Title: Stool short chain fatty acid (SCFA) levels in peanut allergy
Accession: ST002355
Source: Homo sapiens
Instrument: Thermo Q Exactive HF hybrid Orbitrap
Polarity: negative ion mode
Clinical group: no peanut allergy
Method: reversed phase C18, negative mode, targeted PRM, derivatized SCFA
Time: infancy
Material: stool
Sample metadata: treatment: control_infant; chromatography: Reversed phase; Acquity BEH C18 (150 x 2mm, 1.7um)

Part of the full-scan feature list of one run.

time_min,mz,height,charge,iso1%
5.91,269.9066,8.3e3,-,-
5.91,151.0393,7.7e3,-,-
5.91,197.1256,6.1e3,-,-
5.91,204.9367,5.6e3,-,-
5.92,184.9183,1.4e4,-,-
5.92,420.8605,8.5e3,-,-
5.92,270.9490,6.9e3,-,-
5.92,173.1179,5.8e3,-,-
5.92,280.9386,5.4e3,-,-
5.92,469.9140,6.3e3,-,-
5.92,230.7664,5.6e3,-,-
5.92,232.7642,4.8e3,-,-
5.92,401.8834,4.7e3,-,-
5.93,174.9971,2.4e4,-,-
5.93,235.9908,1.4e4,-,-
5.93,166.0138,6.2e3,-,-
5.93,342.8254,5.8e3,-,-
5.93,276.9801,5.2e3,-,-
5.93,226.9116,4.9e3,-,-
5.93,166.9073,1.7e4,-,-
5.93,344.9797,4.7e3,-,-
5.93,215.0098,2.7e4,-,-
5.93,268.0945,8.5e3,-,-
5.93,276.9227,7.6e3,-,-
5.93,300.9324,6.3e3,-,-
5.93,163.0394,6.1e3,-,-
5.93,199.9211,5.7e3,-,-
5.93,196.9436,5.5e3,-,-
5.93,249.0308,4.7e3,-,-
5.94,400.9099,7.6e3,-,-
5.94,416.8477,6.6e3,-,-
5.94,244.8884,5.0e3,-,-
5.95,205.8396,1.6e4,-,-
5.95,183.9127,6.3e3,-,-
5.95,214.9486,6.0e3,-,-
5.95,228.9942,5.4e3,-,-
5.95,287.9132,5.2e3,-,-
5.95,359.0617,1.9e4,-,-
5.95,293.8854,1.8e4,-,-
5.95,375.1067,1.7e4,-,-
5.95,426.9468,9.8e3,-,-
5.95,222.9062,6.0e3,-,-
5.96,200.9975,2.3e4,-,-
5.96,427.0492,9.3e3,-,-
5.96,209.8336,6.4e3,-,-
5.96,225.0620,6.0e3,-,-
5.96,230.9000,5.4e3,-,-
5.96,199.8991,1.1e4,-,-
5.96,273.9237,9.4e3,-,-
5.96,424.9497,7.9e3,-,-
5.96,481.8776,5.5e3,-,-
5.96,232.0366,5.3e3,-,-
5.96,164.8949,4.7e3,-,-
5.97,356.8314,1.2e4,-,-
5.97,255.9222,9.5e3,-,-
5.97,277.0947,7.4e3,-,-
5.97,323.1002,6.2e3,-,-
5.97,340.0904,6.1e3,-,-
5.97,411.8556,5.7e3,-,-
5.97,324.9087,5.5e3,-,-
5.97,421.8431,5.2e3,-,-
5.97,416.2426,1.1e4,-,-
5.97,199.0021,7.8e3,-,-
5.97,482.8126,4.7e3,-,-
5.98,475.8608,6.3e3,-,-
5.99,462.2481,5.2e3,-,-
5.99,232.9530,4.6e3,-,-
5.99,207.9759,5.4e3,-,-
5.99,289.8908,5.3e3,-,-
5.99,418.8468,5.2e3,-,-
6.00,243.0107,6.7e3,-,-
6.00,359.8533,5.2e3,-,-
6.00,363.8765,4.8e3,-,-
6.00,325.9017,2.0e4,-,-
6.00,278.9715,5.9e3,-,-
6.00,483.8549,5.6e3,-,-
6.01,171.0195,8.2e3,-,-
6.01,261.8928,6.9e3,-,-
6.01,380.9235,5.4e3,-,-
6.01,481.8778,5.3e3,-,-
6.01,225.0620,4.8e3,-,-
6.01,288.9151,4.8e3,-,-
6.01,215.0098,2.5e4,-,-
6.01,345.8649,6.1e3,-,-
6.01,237.8977,4.9e3,-,-
6.02,377.8447,4.9e3,-,-
6.03,199.8993,1.1e4,-,-
6.03,162.8384,8.3e3,-,-
6.03,165.9300,5.6e3,-,-
6.03,160.9148,5.0e3,-,-
6.03,199.0585,7.0e3,-,-
6.03,441.8934,5.2e3,-,-
6.04,354.8972,5.7e3,-,-
6.04,436.8780,1.5e4,-,-
6.04,181.0155,1.2e4,-,-
6.04,320.0661,9.0e3,-,-
6.04,282.8802,6.1e3,-,-
6.04,434.8742,5.0e3,-,-
6.05,399.9206,1.7e4,-,-
6.05,366.8882,7.0e3,-,-
6.05,155.0706,4.6e3,-,-
6.05,347.0852,6.7e3,-,-
6.05,330.0950,6.5e3,-,-
6.05,166.9427,6.0e3,-,-
6.05,209.8337,4.7e3,-,-
6.05,396.8826,6.6e3,-,-
6.05,363.8895,5.9e3,-,-
6.05,186.9336,5.5e3,-,-
6.06,168.0021,9.0e3,-,-
6.06,227.9668,5.8e3,-,-
6.06,214.9485,5.4e3,-,-
6.06,226.8999,4.7e3,-,-
6.06,339.8851,1.1e4,-,-
6.07,153.9961,1.5e4,-,-
6.07,239.1291,7.8e3,-,-
6.07,377.8445,5.5e3,-,-
6.07,216.9371,5.4e3,-,-
6.07,344.9796,5.0e3,-,-
6.07,464.8795,4.8e3,-,-
6.07,356.9247,4.7e3,-,-
6.07,199.8991,1.0e4,-,-
6.07,351.9015,8.3e3,-,-
6.07,276.9227,5.3e3,-,-
6.07,369.9225,5.0e3,-,-
6.07,422.9457,4.8e3,-,-
6.08,240.9943,1.4e4,-,-
6.08,469.9139,5.9e3,-,-
6.08,292.8708,5.7e3,-,-
6.08,281.8553,5.4e3,-,-
6.08,370.8874,1.5e4,-,-
6.08,230.9000,6.4e3,-,-
6.08,324.9087,5.4e3,-,-
6.08,411.8555,5.0e3,-,-
6.08,283.9297,5.0e3,-,-
6.08,284.9549,4.9e3,-,-
6.08,284.9324,4.8e3,-,-
6.08,174.9139,2.4e4,-,-
6.08,235.8611,1.3e4,-,-
6.08,209.9189,6.2e3,-,-
6.09,301.9416,6.5e3,-,-
6.09,169.0864,4.8e3,-,-
6.09,249.9051,6.0e3,-,-
6.09,239.1231,5.2e3,-,-
6.09,481.8775,5.2e3,-,-
6.10,155.0455,6.7e3,-,-
6.10,354.8963,5.1e3,-,-
6.10,411.8820,5.1e3,-,-
6.10,243.0105,6.5e3,-,-
6.10,207.9838,6.5e3,-,-
6.10,230.7664,4.7e3,-,-
6.11,180.8128,8.0e3,-,-
6.11,337.0797,6.3e3,-,-
6.11,218.9634,4.6e3,-,-
6.11,359.0772,1.9e4,-,-
6.11,224.9214,1.6e4,-,-
6.11,199.8991,9.6e3,-,-
6.11,309.8570,8.7e3,-,-
6.11,437.0935,6.9e3,-,-
6.11,348.8598,6.4e3,-,-
6.11,361.0743,6.2e3,-,-
6.11,458.8627,6.0e3,-,-
6.11,250.8844,5.6e3,-,-
6.11,435.8948,4.6e3,-,-
6.12,353.1474,2.7e4,1,14
6.12,359.0618,7.3e3,-,-
6.12,391.0881,6.8e3,-,-
6.12,235.9626,5.5e3,-,-
6.12,434.8738,5.5e3,-,-
6.12,171.9405,5.1e3,-,-
6.12,184.9500,4.6e3,-,-
6.13,174.9156,1.6e4,-,-
6.13,354.9580,1.0e4,-,-
6.13,235.8636,9.5e3,-,-
6.13,180.9306,8.2e3,-,-
6.13,242.8781,4.8e3,-,-
6.13,197.0428,4.8e3,-,-
6.13,270.9489,4.8e3,-,-
6.14,287.9062,9.6e3,-,-
6.14,220.9129,5.7e3,-,-
6.14,249.0301,4.8e3,-,-
6.14,235.9903,1.4e4,-,-
6.14,475.8606,5.8e3,-,-
6.14,492.8066,5.4e3,-,-
6.14,158.0145,4.8e3,-,-
6.15,154.0138,2.3e4,-,-
6.15,209.8336,5.8e3,-,-
6.15,193.9264,5.6e3,-,-
6.15,226.8999,5.1e3,-,-
6.15,283.9297,5.1e3,-,-
6.15,234.7615,4.6e3,-,-
6.16,447.9103,7.4e3,-,-
6.16,411.8555,5.7e3,-,-
6.16,204.9367,5.6e3,-,-
6.16,244.8883,5.4e3,-,-
6.16,263.1504,8.4e3,-,-
6.16,188.8872,5.5e3,-,-
6.17,171.0658,2.6e4,-,-
6.17,180.8122,1.0e4,-,-
6.17,339.9118,8.6e3,-,-
6.17,356.9247,4.9e3,-,-
6.17,288.9151,4.9e3,-,-
6.17,310.8582,4.8e3,-,-
6.17,239.0538,4.8e3,-,-
6.17,237.9078,4.8e3,-,-
6.17,344.1105,1.4e4,-,-
6.17,250.0472,7.2e3,-,-
6.17,206.0569,5.5e3,-,-
6.17,194.9664,5.3e3,-,-
6.17,174.9335,4.8e3,-,-
6.18,199.8992,1.1e4,-,-
6.18,193.9318,4.8e3,-,-
6.18,407.2057,1.8e4,-,-
6.18,406.0924,7.9e3,-,-
6.18,237.9562,6.7e3,-,-
6.18,355.8940,6.3e3,-,-
6.18,173.1179,5.5e3,-,-
6.18,162.9819,5.1e3,-,-
6.19,241.1024,1.4e4,-,-
6.19,200.1290,5.7e3,-,-
6.19,433.8376,4.7e3,-,-
6.19,423.0085,7.2e3,-,-
6.19,166.0138,5.3e3,-,-
6.19,389.1023,5.3e3,-,-
6.20,215.0098,2.6e4,-,-
6.20,222.9195,6.4e3,-,-
6.20,470.2014,5.7e3,-,-
6.20,185.0428,5.1e3,-,-
6.20,248.8908,4.7e3,-,-
6.20,155.0455,4.8e3,-,-
6.21,238.0834,1.2e4,-,-
6.21,384.8631,5.4e3,-,-
6.21,178.9936,5.3e3,-,-
6.21,271.9023,5.3e3,-,-
6.21,183.9127,5.9e3,-,-
6.21,249.9051,5.8e3,-,-
6.21,280.9389,5.2e3,-,-
6.22,179.0345,6.6e3,-,-
6.22,198.9224,6.0e3,-,-
6.22,294.9855,1.4e4,-,-
6.22,232.9982,8.6e3,-,-
6.22,334.8812,6.8e3,-,-
6.22,222.8859,6.4e3,-,-
6.23,295.9058,6.7e3,-,-
6.23,288.9013,4.9e3,-,-
6.23,401.8833,4.8e3,-,-
6.23,165.9300,4.7e3,-,-
6.24,199.8992,1.2e4,-,-
6.24,339.9106,7.5e3,-,-
6.24,259.9197,6.0e3,-,-
6.24,237.8976,6.0e3,-,-
6.24,158.8924,5.3e3,-,-
6.24,344.9797,4.9e3,-,-
6.24,261.1348,7.7e3,-,-
6.24,441.8936,4.9e3,-,-
6.24,283.9546,4.9e3,-,-
6.24,187.8733,6.4e3,-,-
6.25,226.9005,5.2e3,-,-
6.25,232.7641,6.6e3,-,-
6.25,276.9225,5.5e3,-,-
6.25,272.9446,5.3e3,-,-
6.26,168.9055,7.3e3,-,-
6.26,254.9419,6.3e3,-,-
6.26,421.8431,5.9e3,-,-
6.26,422.9457,4.6e3,-,-
6.26,298.8749,4.6e3,-,-
6.27,174.9142,2.4e4,-,-
6.27,180.9291,1.2e4,-,-
6.27,309.0847,7.3e3,-,-
6.27,308.9075,7.0e3,-,-
6.27,207.8775,6.9e3,-,-
6.27,289.8908,5.2e3,-,-
6.27,193.0503,5.1e3,-,-
6.27,320.8916,4.9e3,-,-
6.27,290.8739,4.7e3,-,-
6.27,248.8909,4.6e3,-,-
6.27,411.8556,6.3e3,-,-
6.27,231.9556,5.5e3,-,-
6.27,222.9062,5.1e3,-,-
6.27,230.7664,5.0e3,-,-
6.27,345.8648,4.7e3,-,-
6.27,226.9005,4.6e3,-,-
6.28,278.9715,7.6e3,-,-
6.28,323.9388,6.5e3,-,-
6.28,158.0145,5.1e3,-,-
6.28,475.8607,4.9e3,-,-
6.28,169.0864,4.6e3,-,-
6.28,184.8893,5.2e3,-,-
6.29,174.9977,2.1e4,-,-
6.29,199.8989,8.6e3,-,-
6.29,363.8894,6.6e3,-,-
6.29,317.8927,5.2e3,-,-
6.29,282.8802,4.9e3,-,-
6.29,245.1032,4.6e3,-,-
6.29,391.0881,2.1e4,-,-
6.29,419.9914,8.4e3,-,-
6.29,459.0758,7.1e3,-,-
6.29,324.0977,5.4e3,-,-
6.29,342.8255,5.3e3,-,-
6.29,256.9375,5.1e3,-,-
6.30,359.0772,2.4e4,-,-
6.30,347.1376,9.3e3,-,-
6.30,437.0936,7.2e3,-,-
6.30,296.0893,7.2e3,-,-
6.30,361.0743,6.9e3,-,-
6.30,166.0137,4.6e3,-,-
6.30,421.9893,5.5e3,-,-
6.30,243.0094,5.0e3,-,-
6.31,188.8873,5.4e3,-,-
6.31,418.8468,5.2e3,-,-
6.31,239.1231,4.9e3,-,-
6.31,187.8884,4.8e3,-,-
6.32,193.9319,5.4e3,-,-
6.32,156.9151,5.0e3,-,-
6.32,261.8514,6.2e3,-,-
6.32,384.8632,6.2e3,-,-
6.32,270.9490,5.8e3,-,-
6.32,324.9087,5.7e3,-,-
6.32,230.7664,4.7e3,-,-
6.33,235.8614,1.3e4,-,-
6.33,172.8675,8.4e3,-,-
6.33,168.9197,6.0e3,-,-
6.33,224.8830,5.1e3,-,-
6.33,423.8439,5.0e3,-,-
6.33,162.9819,4.9e3,-,-
6.33,282.0737,1.5e4,-,-
6.33,168.9233,1.2e4,-,-
6.33,194.9664,5.5e3,-,-
6.34,171.9405,5.3e3,-,-
6.34,382.9121,4.7e3,-,-
6.35,199.8989,9.5e3,-,-
6.35,235.9626,6.2e3,-,-
6.35,400.1118,6.7e3,-,-
6.35,166.9427,5.6e3,-,-
6.35,380.9236,5.4e3,-,-
6.35,460.8579,5.4e3,-,-
6.35,186.9335,4.9e3,-,-
6.36,318.9528,7.4e3,-,-
6.36,342.8255,5.1e3,-,-
6.36,193.9264,4.8e3,-,-
6.36,250.8844,5.3e3,-,-
6.37,337.1162,1.3e4,-,-
6.37,181.9170,1.1e4,-,-
6.37,174.0016,9.1e3,-,-
6.37,189.8704,4.7e3,-,-
6.37,356.9247,4.7e3,-,-
6.37,199.8991,1.1e4,-,-
6.37,297.1535,6.2e3,-,-
6.37,468.8977,5.3e3,-,-
6.37,160.9148,4.9e3,-,-
6.37,222.9195,4.7e3,-,-
6.38,166.9261,2.6e4,-,-
6.38,400.9101,7.5e3,-,-
6.38,385.8686,5.2e3,-,-
6.38,181.0157,1.2e4,-,-
6.38,207.9840,6.7e3,-,-
6.38,263.8898,5.5e3,-,-
6.38,318.8756,4.8e3,-,-
6.38,289.8908,4.7e3,-,-
6.39,174.9965,2.3e4,-,-
6.39,235.9903,1.3e4,-,-
6.39,354.8967,6.8e3,-,-
6.39,243.0107,6.4e3,-,-
6.39,237.9563,4.9e3,-,-
6.39,314.8746,4.8e3,-,-
6.39,295.8822,6.7e3,-,-
6.39,199.0973,5.7e3,-,-
6.39,214.9486,5.7e3,-,-
6.39,363.8893,5.7e3,-,-
6.39,290.8740,5.4e3,-,-
6.40,229.8744,1.0e4,-,-
6.40,240.9031,4.6e3,-,-
6.41,215.0098,2.6e4,-,-
6.41,314.1001,5.8e3,-,-
6.41,377.8583,5.6e3,-,-
6.41,411.8821,5.5e3,-,-
6.41,332.9327,4.7e3,-,-
6.41,151.0118,4.6e3,-,-
6.41,268.0945,1.5e4,-,-
6.41,272.9447,7.4e3,-,-
6.41,231.9557,5.9e3,-,-
6.42,489.8720,6.8e3,-,-
6.42,363.8766,5.1e3,-,-
6.42,390.8927,4.7e3,-,-
6.43,155.0707,5.4e3,-,-
6.43,222.9062,5.2e3,-,-
6.43,156.9151,4.6e3,-,-
6.43,160.8414,8.5e3,-,-
6.43,441.8936,5.2e3,-,-
6.43,197.0429,5.1e3,-,-
6.43,483.8552,6.7e3,-,-
6.43,482.8783,5.3e3,-,-
6.43,248.8912,4.9e3,-,-
6.44,365.8899,1.1e4,-,-
6.44,165.0187,6.8e3,-,-
6.44,168.9055,6.3e3,-,-
6.44,178.9936,6.0e3,-,-
6.44,196.9436,5.2e3,-,-
6.44,220.9129,4.9e3,-,-
6.44,303.9325,4.7e3,-,-
6.45,174.9972,2.2e4,-,-
